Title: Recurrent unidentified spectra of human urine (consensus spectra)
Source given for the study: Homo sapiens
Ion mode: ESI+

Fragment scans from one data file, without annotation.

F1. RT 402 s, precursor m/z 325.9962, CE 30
[151.039 9999]

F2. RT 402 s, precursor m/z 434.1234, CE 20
[198.059 9999]

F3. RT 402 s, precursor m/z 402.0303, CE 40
[253.993 9999]
[272.004 5781]
[120.003 5571]
[299.998 4838]
[345.009 4597]
[356.025 4375]
[281.988 3708]
[286.019 3444]
[268.009 2898]
[242.977 2381]
[240.025 2344]
[260.987 2156]
[275.003 1550]
[402.030 1478]
[318.009 1385]
[256.009 1126]
[275.998 1107]
[314.014 1074]

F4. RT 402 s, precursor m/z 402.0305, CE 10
[402.030 9999]
[209.081 217]

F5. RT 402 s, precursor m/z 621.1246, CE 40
[252.018 9999]
[339.039 4460]
[270.029 3806]
[234.008 3332]
[396.060 2376]
[321.029 1857]
[208.028 1817]
[276.039 1250]
[226.039 1126]
[294.050 839]
[219.018 652]
[213.007 608]
[194.997 531]
[237.007 514]
[294.029 456]
[352.071 443]
[378.050 404]

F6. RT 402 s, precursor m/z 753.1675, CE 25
[396.060 9999]
[414.071 473]

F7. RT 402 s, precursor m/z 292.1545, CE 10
[292.154 9999]
[292.025 944]
[292.061 181]
[292.080 125]

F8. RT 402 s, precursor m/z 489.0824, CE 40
[256.050 9999]
[238.039 5146]
[282.029 3520]
[300.039 3300]
[355.037 2398]
[151.039 2379]
[227.023 2153]
[370.060 1867]
[274.060 1487]
[241.026 1248]
[373.047 1218]
[388.071 1181]
[406.081 1048]
[341.034 904]
[206.997 834]
[359.044 832]
[414.050 821]
[326.010 733]

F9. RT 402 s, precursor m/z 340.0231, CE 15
[296.033 9999]
[254.011 6401]
[271.038 5331]
[279.007 1406]
[272.022 1001]
[296.100 979]
[299.032 938]
[297.017 746]
[238.004 612]
[274.036 508]
[151.039 489]

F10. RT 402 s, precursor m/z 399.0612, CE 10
[399.061 9999]
[355.072 115]
[329.092 86]
[338.957 61]

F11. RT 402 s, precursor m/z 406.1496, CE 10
[406.150 9999]
[230.117 386]
[364.938 72]
[382.947 53]

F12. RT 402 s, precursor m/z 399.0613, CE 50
[166.017 9999]
[193.028 8456]
[56.964 7128]
[184.028 4113]
[148.007 2356]
[211.039 1883]
[191.012 1581]
[175.017 1335]
[237.018 1145]
[165.033 654]
[209.023 558]
[136.007 557]
[154.017 551]
[255.029 442]
[194.032 437]
[167.020 414]
